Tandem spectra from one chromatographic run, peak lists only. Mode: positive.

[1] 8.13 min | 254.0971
{"mzs": [87.042,116.969,123.116,141.984,146.095,152.003,165.927,172.099,173.094,173.136,182.083,184.888,187.104,212.129,213.109,213.265,228.829,239.147,252.137,254.099],
 "intensities": [0.16,0.13,0.18,0.14,0.17,0.09,0.17,0.56,0.15,0.06,0.14,0.14,0.18,0.22,0.16,0.14,0.02,0.17,0.11,1.00]}

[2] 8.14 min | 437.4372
{"mzs": [90.981,97.096,106.950,109.099,111.113,134.020,159.092,178.928,195.124,205.102,235.033,266.255,271.900,295.151,323.130,326.308,352.813,360.315,365.335,372.204,373.955,376.362,387.826,391.338,392.377,394.439,395.356,404.349,406.314,406.811,407.324,410.372,417.117,435.299,435.370,437.440],
 "intensities": [0.32,0.23,0.44,0.32,0.33,0.36,0.24,0.25,0.30,0.34,0.10,0.12,0.24,0.14,0.36,0.16,0.24,0.20,0.20,0.20,0.15,0.15,0.36,0.20,0.12,0.25,0.21,0.23,0.18,0.15,0.23,0.31,0.24,0.20,0.11,1.00]}

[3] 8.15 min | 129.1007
{"mzs": [77.015,84.041,89.068,118.967,129.102],
 "intensities": [0.25,0.23,0.23,0.26,1.00]}

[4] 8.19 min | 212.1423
{"mzs": [114.876,119.058,119.977,140.038,169.081,183.193,195.122,212.141],
 "intensities": [0.03,0.23,0.31,0.24,0.35,0.03,0.23,1.00]}

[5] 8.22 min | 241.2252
{"mzs": [90.975,99.113,100.111,100.135,127.144,172.096,179.989,184.890,199.767,202.036,225.148,239.092,241.229],
 "intensities": [0.41,0.29,0.35,0.39,0.28,0.05,0.25,0.16,0.08,0.12,0.18,0.26,1.00]}

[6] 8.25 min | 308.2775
{"mzs": [82.982,127.115,181.941,235.079,249.125,262.228,267.278,280.267,280.927,295.189],
 "intensities": [0.07,0.91,0.57,0.78,0.93,0.07,0.69,1.00,0.53,0.07]}

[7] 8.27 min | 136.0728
{"mzs": [117.958,136.071],
 "intensities": [0.35,1.00]}

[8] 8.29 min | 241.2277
{"mzs": [95.085,138.051,154.158,183.048,190.002,225.190,236.915,241.230],
 "intensities": [0.37,0.30,0.30,0.31,0.33,0.27,0.18,1.00]}

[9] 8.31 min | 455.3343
{"mzs": [112.085,115.109,125.030,126.146,127.843,158.086,181.128,192.124,193.975,195.123,205.106,208.110,244.056,253.169,254.106,254.886,255.846,263.870,270.866,282.099,306.150,309.121,339.332,348.326,371.156,396.209,413.275,436.298,450.852,452.170,452.459,453.308,453.338,453.413,453.471,455.333],
 "intensities": [0.06,0.10,0.09,0.08,0.07,0.10,0.11,0.10,0.08,0.14,0.08,0.10,0.07,0.10,0.11,0.09,0.09,0.08,0.08,0.10,0.13,0.08,0.11,0.10,0.12,0.08,0.07,0.10,0.07,0.07,0.11,0.11,0.07,0.13,0.14,1.00]}

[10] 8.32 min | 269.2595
{"mzs": [161.145,172.092,190.016,208.104,210.968,214.133,225.203,251.130,253.757,269.256],
 "intensities": [0.11,0.18,0.22,0.30,0.18,0.31,0.19,0.33,0.20,1.00]}

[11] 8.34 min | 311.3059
{"mzs": [134.983,182.071,184.885,213.160,224.118,226.940,237.146,245.849,254.128,257.097,267.208,293.138,309.287,311.307],
 "intensities": [0.03,0.22,0.29,0.21,0.21,0.09,0.31,0.23,0.32,0.32,0.03,0.35,0.54,1.00]}

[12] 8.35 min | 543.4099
{"mzs": [97.075,98.071,116.107,200.954,211.098,219.174,238.965,240.051,263.248,276.038,293.207,299.253,301.175,308.196,309.887,313.172,325.367,329.197,337.181,343.133,349.180,349.310,386.120,418.067,428.855,429.288,475.397,485.196,486.432,499.885,501.326,524.418,537.046,537.354,540.442,541.409],
 "intensities": [0.69,0.50,0.82,0.54,0.62,0.51,0.32,0.69,0.50,0.47,0.53,0.72,1.00,0.69,0.69,0.37,0.49,0.47,0.74,0.46,0.94,0.72,0.41,0.54,0.37,0.47,0.49,0.53,0.66,0.49,0.71,0.60,0.78,0.96,0.29,0.68]}

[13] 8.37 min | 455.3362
{"mzs": [86.096,109.104,154.135,155.072,168.180,216.018,235.243,242.194,254.095,267.186,285.843,328.258,329.236,331.950,341.130,341.909,373.721,408.317,409.246,413.197,413.265,414.272,415.382,415.901,429.372,430.205,430.774,447.240,452.215,452.474,453.205,453.366,455.333],
 "intensities": [0.13,0.16,0.16,0.21,0.20,0.10,0.19,0.12,0.11,0.13,0.11,0.05,0.17,0.05,0.15,0.16,0.14,0.13,0.14,0.05,0.14,0.13,0.11,0.08,0.19,0.14,0.14,0.12,0.18,0.32,0.17,0.11,1.00]}

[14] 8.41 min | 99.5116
{"mzs": [97.011],
 "intensities": [1.00]}

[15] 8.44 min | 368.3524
{"mzs": [85.044,97.099,101.071,111.117,123.117,129.105,145.077,172.095,197.150,202.120,202.988,212.087,223.206,231.059,233.231,242.135,266.250,267.270,278.047,292.282,298.940,310.819,313.151,320.284,324.312,324.360,327.886,328.181,334.242,338.281,350.297,350.335,351.333,366.324,366.362,368.356],
 "intensities": [0.54,0.61,0.67,0.65,0.56,0.67,0.57,0.52,0.64,0.33,0.56,0.56,0.37,0.52,0.51,0.52,0.33,0.58,0.43,1.00,0.77,0.44,0.68,0.40,0.68,0.37,0.50,0.56,0.51,0.69,0.62,0.80,0.99,0.48,0.44,0.96]}

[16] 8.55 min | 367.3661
{"mzs": [90.976,97.062,97.101,101.065,124.112,127.147,155.064,168.110,176.096,176.114,184.889,197.061,199.960,202.043,206.190,235.133,236.978,240.153,245.837,264.288,265.994,266.134,277.213,298.854,309.233,319.353,321.955,322.352,332.264,348.301,348.326,365.161,365.289,365.316,365.357,367.369],
 "intensities": [0.31,0.24,0.28,0.32,0.23,0.28,0.30,0.28,0.22,0.38,0.29,0.23,0.26,0.25,0.25,0.27,0.26,0.30,0.22,0.35,0.21,0.21,0.23,0.28,0.22,0.34,0.25,0.28,0.29,0.29,0.28,0.53,0.31,0.28,0.65,1.00]}

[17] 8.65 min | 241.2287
{"mzs": [85.103,125.135,172.096,176.001,190.099,198.958,241.229],
 "intensities": [1.00,0.41,0.17,0.23,0.38,0.33,0.96]}

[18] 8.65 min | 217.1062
{"mzs": [80.947,94.896,104.882,107.037,134.056,148.944,151.943,169.950,174.099,176.120,179.023,200.107,217.104],
 "intensities": [0.31,0.30,0.03,0.32,0.32,0.33,0.24,0.30,0.27,0.40,0.10,0.22,1.00]}

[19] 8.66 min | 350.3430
{"mzs": [97.101,115.050,132.988,151.148,156.128,175.169,182.184,209.099,212.196,213.207,223.206,225.117,226.217,230.130,236.899,238.256,240.240,249.222,254.167,268.266,284.011,293.248,294.274,305.216,307.841,308.340,321.319,321.346,321.813,322.927,332.312,333.298,334.319,348.168,348.239,350.343],
 "intensities": [0.06,0.05,0.05,0.04,0.06,0.05,0.05,0.11,0.06,0.06,0.06,0.05,0.07,0.05,0.05,0.09,0.06,0.07,0.10,0.07,0.05,0.05,0.04,0.06,0.06,0.04,0.11,0.11,0.08,0.07,0.04,0.05,0.06,0.06,0.09,1.00]}

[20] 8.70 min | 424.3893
{"mzs": [109.995,116.968,124.112,135.117,142.042,155.032,156.142,205.105,233.232,237.058,238.017,241.233,278.884,284.809,289.160,289.336,295.080,310.831,312.814,320.332,326.316,331.280,341.188,342.950,360.333,363.294,375.156,376.312,384.736,400.226,402.234,407.366,422.287,422.364,422.370,422.438],
 "intensities": [0.64,0.58,0.58,0.67,0.71,0.68,0.51,0.71,0.57,0.66,0.63,0.55,0.75,0.62,0.66,0.53,0.87,0.61,0.53,1.00,0.55,0.53,0.58,0.72,0.57,0.62,0.76,0.99,0.58,0.66,0.64,0.59,0.54,0.95,0.92,0.55]}

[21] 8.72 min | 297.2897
{"mzs": [124.037,125.133,158.961,161.953,169.047,169.140,178.070,178.227,178.901,178.960,182.896,183.085,184.892,188.117,210.187,210.219,212.111,226.950,231.024,233.855,237.150,237.897,239.215,240.089,242.049,257.245,288.870,295.042,297.290],
 "intensities": [0.56,0.65,0.45,0.53,0.49,0.46,0.31,0.28,0.08,0.45,0.34,0.32,0.95,0.29,0.84,0.44,0.45,0.58,0.71,0.62,0.53,0.67,0.32,0.44,0.38,0.44,0.06,0.38,1.00]}

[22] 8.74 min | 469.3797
{"mzs": [104.975,166.172,175.037,183.087,184.889,196.081,202.013,226.014,234.899,239.147,252.121,252.879,254.143,277.257,295.883,296.184,300.777,301.208,309.291,314.166,320.193,324.143,339.304,353.348,367.277,375.815,379.385,380.280,386.204,405.354,422.402,426.329,466.533,467.165,467.371,469.383],
 "intensities": [0.65,0.45,0.34,0.29,0.60,0.54,0.42,0.50,0.29,0.36,0.35,0.29,0.46,0.44,0.34,0.36,0.30,0.34,0.35,0.42,0.48,0.34,0.32,0.29,0.34,0.33,0.51,0.58,0.54,0.35,0.41,0.45,0.40,0.33,0.35,1.00]}

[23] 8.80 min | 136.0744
{"mzs": [90.344,106.649,116.576,120.210,136.073],
 "intensities": [0.02,0.12,0.02,0.02,1.00]}

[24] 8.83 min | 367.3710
{"mzs": [95.086,125.091,125.136,133.101,138.132,141.099,143.121,156.144,157.119,163.002,172.099,184.889,185.891,197.062,206.926,216.981,232.895,252.877,263.269,265.251,287.136,289.283,292.263,303.310,310.163,319.337,322.314,323.310,323.360,326.302,332.309,337.297,339.337,350.019,365.355,367.371],
 "intensities": [0.29,0.38,0.43,0.19,0.24,0.31,0.32,0.31,0.34,0.28,0.25,0.20,0.23,0.23,0.22,0.20,0.34,0.23,0.22,0.22,0.30,0.35,0.27,0.34,0.25,0.27,0.28,0.21,0.23,0.27,0.25,0.30,0.23,0.26,0.49,1.00]}

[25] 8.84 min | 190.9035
{"mzs": [76.108,87.042,117.066,118.968,119.049,121.971,131.088,133.108,134.059,138.911,149.076,149.958,160.086,176.105],
 "intensities": [0.08,0.83,0.91,0.51,0.64,0.62,0.91,0.65,0.76,1.00,0.73,0.49,0.56,0.81]}

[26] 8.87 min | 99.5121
{"mzs": [98.984,99.057,99.092,99.120],
 "intensities": [0.58,1.00,0.46,0.50]}

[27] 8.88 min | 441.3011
{"mzs": [80.949,95.094,102.093,140.071,145.107,163.002,164.108,183.161,184.889,198.057,210.052,221.133,235.247,252.874,280.225,294.224,309.827,315.737,352.826,358.300,363.114,363.315,367.373,370.734,376.326,377.371,394.327,401.350,410.372,422.150,435.124,438.402,439.335,439.390,439.493,441.300],
 "intensities": [0.24,0.28,0.27,0.27,0.18,0.33,0.24,0.35,0.45,0.20,0.20,0.28,0.26,0.21,0.18,0.18,0.19,0.26,0.25,0.19,0.25,0.25,0.23,0.22,0.35,0.25,0.28,0.21,0.19,0.23,0.18,0.28,0.17,0.18,0.17,1.00]}

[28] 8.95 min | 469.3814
{"mzs": [107.972,112.084,144.079,158.967,189.090,200.868,200.958,212.906,216.929,218.916,220.182,226.948,232.890,267.874,316.781,323.172,328.977,352.367,355.300,356.169,358.756,363.357,371.168,383.164,397.176,397.271,406.959,423.360,429.387,436.278,466.480,466.534,467.369,467.511,467.544,469.379],
 "intensities": [0.42,0.38,0.51,0.42,0.34,0.31,0.40,0.36,0.33,0.54,0.30,0.37,0.46,0.25,0.30,0.55,0.50,0.43,0.30,0.46,0.40,0.48,0.40,0.38,0.57,0.21,0.45,0.46,0.63,0.45,0.36,0.75,0.50,0.56,0.68,1.00]}

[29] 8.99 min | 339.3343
{"mzs": [95.087,96.924,101.070,137.132,139.146,153.049,155.115,170.162,182.143,184.190,184.893,185.158,185.886,189.019,193.191,199.066,199.204,222.237,224.082,227.203,236.924,248.194,249.188,253.215,254.251,274.191,291.156,295.316,297.154,301.126,308.051,321.322,337.165,337.313,337.793,339.333],
 "intensities": [0.19,0.11,0.13,0.15,0.12,0.11,0.13,0.15,0.15,0.17,0.23,0.17,0.12,0.15,0.10,0.11,0.10,0.15,0.10,0.11,0.14,0.14,0.20,0.12,0.16,0.12,0.14,0.18,0.12,0.13,0.12,0.13,0.15,0.16,0.14,1.00]}

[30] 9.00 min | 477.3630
{"mzs": [90.974,100.085,125.079,143.119,183.045,207.127,209.229,222.175,229.064,251.053,267.132,269.245,285.273,295.976,296.907,297.161,302.805,323.124,324.101,335.120,362.871,365.143,413.036,419.220,432.927,435.371,450.146,451.345,455.117,457.108,461.420,468.872,474.285,475.100,475.421,475.764],
 "intensities": [0.53,0.73,0.64,0.52,0.88,0.55,0.83,0.72,0.75,0.92,0.58,1.00,0.78,0.61,0.53,0.69,0.69,0.69,0.61,0.61,0.55,0.64,0.75,0.55,0.58,0.77,0.58,0.80,0.69,0.70,0.59,0.73,0.77,0.66,0.81,0.70]}

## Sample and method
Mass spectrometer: maXis
Run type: blank
Method: C18 reversed-phase, positive mode, maXis
Dataset: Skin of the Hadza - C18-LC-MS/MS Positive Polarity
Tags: food, honey, plants, environment
